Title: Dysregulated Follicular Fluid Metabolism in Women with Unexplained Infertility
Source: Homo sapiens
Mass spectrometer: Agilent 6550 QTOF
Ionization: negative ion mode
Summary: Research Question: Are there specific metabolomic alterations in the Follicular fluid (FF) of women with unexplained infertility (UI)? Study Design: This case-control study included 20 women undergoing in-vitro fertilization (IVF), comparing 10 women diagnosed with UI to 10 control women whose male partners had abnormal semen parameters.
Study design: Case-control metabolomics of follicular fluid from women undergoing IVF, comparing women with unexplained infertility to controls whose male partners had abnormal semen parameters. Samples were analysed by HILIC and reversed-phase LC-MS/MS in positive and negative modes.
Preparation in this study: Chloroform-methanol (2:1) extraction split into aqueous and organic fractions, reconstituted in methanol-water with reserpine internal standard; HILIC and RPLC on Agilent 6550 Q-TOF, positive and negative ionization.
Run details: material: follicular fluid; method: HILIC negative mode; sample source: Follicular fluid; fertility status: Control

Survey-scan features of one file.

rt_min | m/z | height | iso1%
10.25 | 233.996 | 6.8e2 | -
10.25 | 171.826 | 5.8e2 | -
10.25 | 501.058 | 5.0e2 | -
10.25 | 571.486 | 4.5e2 | -
10.32 | 487.153 | 1.7e3 | -
10.32 | 395.090 | 1.6e3 | -
10.32 | 431.113 | 1.6e3 | -
10.32 | 424.085 | 1.5e3 | -
10.32 | 319.083 | 1.3e3 | 26
10.32 | 371.094 | 1.2e3 | -
10.32 | 390.116 | 1.0e3 | -
10.32 | 362.129 | 1.0e3 | -
10.32 | 375.089 | 8.3e2 | -
10.32 | 439.097 | 7.9e2 | -
10.32 | 429.066 | 7.7e2 | -
10.32 | 209.024 | 7.7e2 | -
10.32 | 414.138 | 7.2e2 | -
10.32 | 277.044 | 7.1e2 | -
10.32 | 401.119 | 6.1e2 | -
10.32 | 360.095 | 6.1e2 | -
10.32 | 318.051 | 5.9e2 | -
10.32 | 245.037 | 5.9e2 | -
10.32 | 449.086 | 5.9e2 | -
10.32 | 387.092 | 5.7e2 | -
10.32 | 455.057 | 5.6e2 | -
10.32 | 370.109 | 5.3e2 | -
10.39 | 421.087 | 1.6e3 | -
10.39 | 296.026 | 1.0e3 | -
10.39 | 420.091 | 1.0e3 | -
10.39 | 308.004 | 9.4e2 | -
10.39 | 157.858 | 9.0e2 | -
10.39 | 321.069 | 8.8e2 | -
10.39 | 400.993 | 7.9e2 | -
10.39 | 433.061 | 7.6e2 | -
10.39 | 481.055 | 7.2e2 | -
10.39 | 617.290 | 7.0e2 | -
10.39 | 415.089 | 6.3e2 | -
10.39 | 156.861 | 6.1e2 | -
10.39 | 530.196 | 6.0e2 | -
10.39 | 526.058 | 5.9e2 | -
10.39 | 558.189 | 5.3e2 | -
10.41 | 451.066 | 2.0e3 | -
10.41 | 616.050 | 2.0e3 | -
10.41 | 436.062 | 1.6e3 | 63
10.41 | 160.056 | 1.5e3 | -
10.41 | 827.110 | 1.2e3 | 55
10.41 | 450.061 | 1.2e3 | -
10.41 | 453.065 | 1.1e3 | -
10.41 | 525.056 | 1.1e3 | -
10.41 | 154.864 | 1.0e3 | -
10.41 | 273.029 | 1.0e3 | -
10.41 | 430.130 | 9.5e2 | -
10.41 | 472.055 | 9.3e2 | 55
10.41 | 502.063 | 8.6e2 | -
10.41 | 494.556 | 8.2e2 | -
10.41 | 354.139 | 7.9e2 | -
10.41 | 502.196 | 7.8e2 | -
10.41 | 351.080 | 7.5e2 | -
10.41 | 841.129 | 6.7e2 | -
10.41 | 218.060 | 6.5e2 | -
10.41 | 501.167 | 5.3e2 | -
10.41 | 305.059 | 5.3e2 | -
10.41 | 843.125 | 5.1e2 | -
10.41 | 724.073 | 5.0e2 | -
10.41 | 211.968 | 4.8e2 | -
10.41 | 372.092 | 4.5e2 | -
10.41 | 164.030 | 4.2e2 | -
10.41 | 323.067 | 4.1e2 | -
10.42 | 495.056 | 2.0e3 | 58
10.42 | 304.054 | 1.3e3 | -
10.42 | 391.089 | 1.3e3 | -
10.42 | 473.061 | 1.3e3 | -
10.42 | 710.086 | 1.2e3 | -
10.42 | 207.033 | 1.0e3 | -
10.42 | 635.045 | 9.8e2 | -
10.42 | 199.066 | 9.7e2 | -
10.42 | 817.126 | 8.9e2 | 55
10.42 | 573.261 | 8.2e2 | -
10.42 | 414.134 | 8.1e2 | -
10.42 | 480.062 | 8.1e2 | -
10.42 | 250.068 | 7.5e2 | -
10.42 | 442.094 | 7.3e2 | -
10.42 | 187.066 | 7.2e2 | -
10.42 | 499.232 | 7.2e2 | -
10.42 | 116.032 | 5.3e2 | -
10.42 | 577.347 | 5.2e2 | -
10.42 | 774.140 | 4.7e2 | -
10.42 | 180.854 | 4.0e2 | -
10.47 | 435.073 | 1.7e3 | -
10.47 | 649.061 | 1.6e3 | 41
10.47 | 524.057 | 1.6e3 | 59
10.47 | 282.034 | 1.4e3 | -
10.47 | 389.106 | 1.3e3 | -
10.47 | 489.150 | 9.1e2 | -
10.47 | 445.059 | 9.0e2 | -
10.47 | 507.553 | 8.5e2 | -
10.47 | 265.088 | 8.3e2 | -
10.47 | 289.062 | 8.2e2 | -
10.47 | 233.097 | 6.7e2 | -
10.47 | 479.061 | 6.1e2 | -
10.47 | 618.063 | 6.0e2 | -
10.47 | 126.022 | 4.9e2 | -
10.47 | 151.869 | 4.5e2 | -
10.47 | 358.000 | 4.4e2 | -
10.54 | 168.025 | 1.8e3 | -
10.54 | 842.125 | 1.1e3 | -
10.54 | 708.580 | 8.0e2 | -
10.54 | 458.068 | 7.8e2 | -
10.54 | 525.050 | 7.7e2 | -
10.54 | 661.314 | 5.5e2 | -
10.54 | 633.106 | 4.5e2 | -
10.58 | 516.553 | 1.6e3 | -
10.58 | 801.122 | 9.4e2 | -
10.58 | 451.568 | 8.6e2 | -
10.58 | 437.067 | 8.0e2 | -
10.58 | 726.087 | 7.1e2 | -
10.58 | 309.043 | 6.0e2 | -
10.58 | 170.014 | 5.8e2 | -
10.58 | 408.058 | 5.5e2 | -
10.58 | 110.022 | 5.3e2 | -
10.58 | 177.832 | 3.7e2 | -
10.59 | 208.909 | 7.0e2 | -
10.59 | 276.974 | 4.9e2 | -
10.59 | 488.160 | 4.8e2 | -
10.59 | 397.219 | 4.3e2 | -
10.59 | 474.159 | 4.1e2 | -
10.61 | 709.078 | 1.6e3 | -
10.61 | 442.062 | 1.4e3 | -
10.61 | 617.053 | 8.7e2 | -
10.61 | 487.556 | 8.3e2 | -
10.61 | 465.558 | 7.8e2 | -
10.61 | 309.163 | 7.1e2 | -
10.61 | 428.066 | 6.2e2 | 60
10.61 | 502.566 | 5.7e2 | -
10.61 | 401.067 | 5.3e2 | -
10.61 | 360.090 | 5.2e2 | -
10.61 | 453.071 | 4.5e2 | -
10.61 | 330.035 | 4.4e2 | -
10.61 | 396.095 | 3.6e2 | -
10.66 | 516.046 | 1.7e3 | -
10.66 | 190.010 | 1.3e3 | -
10.66 | 450.059 | 1.1e3 | 72
10.66 | 443.081 | 8.7e2 | -
10.66 | 173.837 | 7.9e2 | -
10.66 | 171.012 | 7.8e2 | -
10.66 | 310.007 | 6.4e2 | -
10.66 | 473.558 | 5.3e2 | -
10.66 | 150.885 | 5.1e2 | -
10.66 | 138.017 | 5.0e2 | -
10.66 | 526.060 | 4.8e2 | -
10.66 | 255.226 | 4.7e2 | -
10.66 | 386.066 | 4.3e2 | -
10.66 | 344.032 | 4.0e2 | -
10.71 | 193.047 | 1.1e3 | -
10.71 | 317.020 | 9.8e2 | -
10.71 | 773.137 | 8.5e2 | -
10.71 | 537.022 | 7.7e2 | -
10.71 | 547.064 | 7.7e2 | -
10.71 | 503.058 | 6.9e2 | -
10.71 | 433.056 | 5.4e2 | -
10.71 | 321.064 | 5.3e2 | -
10.71 | 463.076 | 4.3e2 | -
10.71 | 369.092 | 3.7e2 | -
10.74 | 176.831 | 2.0e3 | -
10.74 | 330.075 | 5.0e2 | -
10.74 | 126.900 | 4.9e2 | -
10.74 | 473.174 | 4.7e2 | -
10.74 | 488.063 | 4.3e2 | -
10.74 | 731.013 | 4.1e2 | -
10.74 | 661.316 | 4.1e2 | -
10.74 | 427.081 | 3.7e2 | -
10.76 | 187.936 | 5.5e2 | -
10.76 | 472.565 | 3.5e2 | -
10.80 | 423.079 | 1.2e3 | -
10.80 | 225.036 | 7.1e2 | -
10.80 | 375.093 | 7.0e2 | -
10.80 | 177.904 | 6.2e2 | -
10.80 | 711.088 | 5.2e2 | -
10.80 | 572.062 | 4.9e2 | -
10.80 | 433.228 | 4.2e2 | -
10.80 | 237.056 | 4.0e2 | -
10.85 | 361.090 | 7.5e2 | -
10.85 | 233.998 | 5.8e2 | -
10.85 | 221.896 | 4.2e2 | -
10.85 | 113.019 | 4.1e2 | -
10.89 | 351.086 | 6.6e2 | -
10.89 | 420.093 | 4.7e2 | -
10.89 | 245.034 | 4.4e2 | -
10.89 | 367.112 | 3.8e2 | -
10.89 | 419.113 | 3.8e2 | -
10.93 | 177.901 | 8.6e2 | -
10.93 | 547.068 | 7.7e2 | -
10.93 | 525.046 | 6.9e2 | -
10.93 | 293.115 | 5.6e2 | -
10.93 | 165.016 | 5.4e2 | -
10.93 | 412.101 | 5.2e2 | -
10.93 | 408.060 | 5.0e2 | -
10.93 | 192.958 | 4.8e2 | -
10.93 | 473.166 | 4.0e2 | -
10.93 | 134.986 | 4.0e2 | -
10.95 | 185.051 | 1.6e3 | -
10.95 | 254.039 | 1.1e3 | -
10.95 | 390.116 | 7.9e2 | -
10.95 | 321.070 | 6.0e2 | -
10.95 | 365.038 | 4.0e2 | -
10.95 | 266.144 | 3.7e2 | -
10.97 | 195.031 | 1.7e3 | -
10.97 | 442.563 | 9.0e2 | -
10.97 | 198.869 | 7.6e2 | -
10.97 | 287.062 | 5.5e2 | -
10.97 | 461.156 | 5.2e2 | -
10.97 | 433.165 | 4.8e2 | -
11.02 | 296.031 | 1.6e3 | -
11.02 | 429.067 | 7.7e2 | -
11.02 | 132.992 | 7.0e2 | -
11.02 | 494.051 | 4.8e2 | -
11.02 | 178.829 | 4.2e2 | -
11.02 | 457.176 | 3.9e2 | -
11.02 | 502.561 | 3.8e2 | -
11.07 | 177.033 | 1.0e3 | -
11.07 | 458.064 | 8.9e2 | -
11.07 | 151.003 | 5.9e2 | -
11.07 | 407.076 | 4.7e2 | -
11.07 | 224.833 | 4.1e2 | -
11.07 | 475.171 | 3.5e2 | -
11.07 | 538.021 | 3.4e2 | -
11.10 | 193.047 | 1.1e3 | -
11.10 | 187.066 | 5.5e2 | -
11.10 | 150.050 | 5.2e2 | -
11.10 | 529.239 | 5.1e2 | -
11.10 | 295.022 | 4.6e2 | -
11.10 | 185.871 | 4.4e2 | -
11.10 | 334.134 | 3.9e2 | -
11.14 | 245.089 | 7.7e2 | -
11.14 | 342.017 | 5.9e2 | -
11.14 | 255.225 | 4.7e2 | -
11.14 | 518.553 | 4.4e2 | -
11.14 | 401.072 | 4.0e2 | -
11.15 | 253.820 | 1.5e3 | -
11.15 | 177.035 | 1.2e3 | -
11.15 | 194.040 | 9.8e2 | -
11.15 | 354.140 | 5.8e2 | -
11.15 | 453.065 | 4.7e2 | -
11.15 | 496.061 | 4.3e2 | -
11.15 | 474.064 | 3.7e2 | -
11.21 | 217.844 | 2.1e3 | -
11.21 | 333.098 | 7.6e2 | -
11.21 | 147.004 | 6.9e2 | -
11.21 | 361.095 | 5.9e2 | -
11.21 | 306.053 | 5.8e2 | -
11.21 | 179.836 | 5.4e2 | -
11.21 | 158.974 | 4.7e2 | -
11.21 | 144.030 | 4.3e2 | -
11.21 | 428.117 | 3.7e2 | -
11.26 | 201.829 | 9.7e2 | -
11.26 | 123.898 | 5.8e2 | -
11.26 | 182.876 | 4.2e2 | -
11.26 | 212.918 | 3.5e2 | -
11.29 | 402.127 | 8.1e2 | -
11.29 | 436.559 | 7.3e2 | -
11.29 | 524.553 | 7.2e2 | -
11.29 | 458.055 | 6.0e2 | -
11.29 | 318.088 | 5.4e2 | -
11.29 | 431.073 | 5.1e2 | -
11.29 | 360.099 | 4.8e2 | -
11.29 | 171.010 | 4.5e2 | -
11.29 | 655.093 | 4.4e2 | -
11.29 | 288.871 | 4.4e2 | -
11.29 | 488.157 | 4.1e2 | -
11.29 | 233.094 | 3.9e2 | -
11.29 | 572.058 | 3.8e2 | -
11.29 | 537.019 | 3.7e2 | -
11.29 | 237.052 | 3.4e2 | -
11.32 | 390.118 | 8.2e2 | -
11.32 | 126.016 | 7.9e2 | -
11.32 | 414.139 | 5.1e2 | -
11.32 | 415.082 | 5.1e2 | -
11.32 | 724.072 | 4.4e2 | -
11.32 | 185.871 | 4.1e2 | -
11.32 | 419.120 | 4.0e2 | -
11.32 | 731.017 | 3.8e2 | -
11.34 | 391.085 | 9.0e2 | -
11.34 | 423.076 | 8.7e2 | -
11.34 | 472.051 | 5.4e2 | -
11.34 | 503.064 | 5.4e2 | -
11.34 | 350.108 | 5.1e2 | -
11.34 | 428.066 | 4.3e2 | -
11.34 | 367.058 | 4.3e2 | -
11.34 | 349.081 | 4.2e2 | -
11.34 | 233.994 | 3.4e2 | -
11.39 | 443.088 | 9.6e2 | -
11.39 | 193.048 | 9.5e2 | -
11.39 | 518.053 | 7.7e2 | -
11.39 | 525.055 | 6.1e2 | -
11.39 | 221.897 | 5.4e2 | -
11.39 | 191.013 | 5.3e2 | -
11.39 | 370.111 | 3.7e2 | -
11.43 | 176.944 | 9.0e2 | -
11.43 | 164.922 | 7.6e2 | -
11.43 | 708.577 | 6.2e2 | -
11.43 | 378.083 | 4.6e2 | -
11.43 | 190.994 | 4.1e2 | -
11.43 | 358.011 | 3.5e2 | -
11.47 | 369.095 | 3.9e2 | -
11.47 | 219.040 | 3.6e2 | -
11.50 | 256.815 | 2.0e3 | -
11.50 | 423.081 | 9.2e2 | -
11.50 | 260.809 | 8.1e2 | -
11.50 | 431.114 | 6.5e2 | -
11.50 | 400.994 | 5.8e2 | -
11.50 | 220.061 | 5.7e2 | -
11.50 | 526.061 | 5.6e2 | -
11.50 | 412.106 | 4.4e2 | -
11.50 | 335.117 | 4.4e2 | -
11.50 | 422.061 | 4.0e2 | -
11.50 | 276.974 | 3.9e2 | -
11.52 | 361.091 | 8.2e2 | -
11.52 | 193.044 | 8.1e2 | -
11.52 | 150.884 | 6.7e2 | -
11.52 | 217.075 | 6.2e2 | -
11.52 | 119.030 | 5.8e2 | -
11.52 | 259.911 | 4.9e2 | -
11.52 | 343.103 | 4.3e2 | -
11.52 | 283.034 | 3.9e2 | -
11.53 | 391.091 | 8.0e2 | -
11.53 | 277.047 | 5.8e2 | -
11.53 | 130.962 | 5.8e2 | -
11.53 | 502.200 | 5.3e2 | -
11.53 | 295.026 | 4.7e2 | -
11.53 | 419.114 | 3.7e2 | -
11.58 | 133.009 | 1.6e3 | -
11.58 | 261.806 | 1.4e3 | -
11.58 | 332.067 | 6.2e2 | -
11.58 | 350.114 | 6.0e2 | -
11.58 | 473.162 | 4.8e2 | -
11.58 | 405.171 | 3.5e2 | -
11.63 | 195.028 | 1.8e3 | -
11.63 | 195.044 | 1.5e3 | -
11.63 | 208.928 | 9.4e2 | -
11.63 | 187.936 | 6.0e2 | -
11.63 | 171.013 | 5.6e2 | -
11.63 | 232.919 | 5.2e2 | -
11.63 | 461.153 | 5.0e2 | -
11.63 | 118.896 | 4.4e2 | -
11.66 | 265.087 | 7.6e2 | -
11.66 | 573.261 | 7.5e2 | -
11.66 | 212.922 | 5.6e2 | -
11.66 | 326.080 | 4.6e2 | -
11.66 | 474.160 | 4.5e2 | -
11.66 | 129.016 | 4.3e2 | -
11.66 | 233.097 | 3.6e2 | -
11.66 | 485.173 | 3.6e2 | -
11.68 | 256.087 | 1.2e3 | -
11.68 | 208.908 | 7.3e2 | -
11.68 | 306.055 | 5.1e2 | -
11.68 | 263.882 | 5.1e2 | -
11.68 | 457.178 | 4.6e2 | -
11.68 | 503.061 | 4.4e2 | -
11.68 | 309.040 | 4.4e2 | -
11.68 | 401.069 | 4.3e2 | -
11.68 | 338.080 | 4.0e2 | -
11.68 | 501.053 | 3.9e2 | -
11.68 | 474.207 | 3.4e2 | -
11.68 | 118.977 | 3.4e2 | -
11.70 | 310.090 | 4.8e2 | -
11.71 | 141.062 | 6.7e2 | -
11.71 | 217.022 | 6.3e2 | -
11.73 | 261.050 | 9.8e2 | -
11.73 | 436.564 | 7.2e2 | -
11.73 | 321.068 | 6.3e2 | -
11.73 | 633.113 | 6.3e2 | -
11.73 | 471.156 | 4.3e2 | -
11.73 | 429.062 | 4.0e2 | -
11.73 | 182.875 | 3.4e2 | -
11.78 | 362.129 | 9.7e2 | -
11.78 | 442.061 | 9.4e2 | -
11.78 | 524.559 | 7.8e2 | -
11.78 | 472.051 | 5.7e2 | -
11.78 | 296.027 | 5.2e2 | -
11.78 | 433.056 | 4.9e2 | -
11.78 | 332.061 | 4.9e2 | -
11.78 | 168.829 | 3.7e2 | -
11.82 | 404.136 | 5.0e2 | -
11.82 | 525.052 | 5.0e2 | -
11.82 | 144.029 | 4.9e2 | -
11.82 | 203.053 | 4.3e2 | -
11.82 | 480.066 | 4.3e2 | -
11.82 | 428.119 | 3.9e2 | -
11.86 | 289.062 | 5.3e2 | -
11.86 | 279.030 | 4.8e2 | -
11.86 | 229.113 | 3.5e2 | -
11.87 | 193.047 | 8.5e2 | -
11.87 | 430.126 | 6.5e2 | -
11.87 | 215.060 | 6.2e2 | -
11.87 | 116.031 | 6.0e2 | -
11.87 | 263.101 | 4.6e2 | -
11.87 | 312.900 | 4.1e2 | -
11.87 | 332.909 | 3.9e2 | -
11.87 | 305.062 | 3.8e2 | -
11.89 | 187.066 | 2.1e3 | -
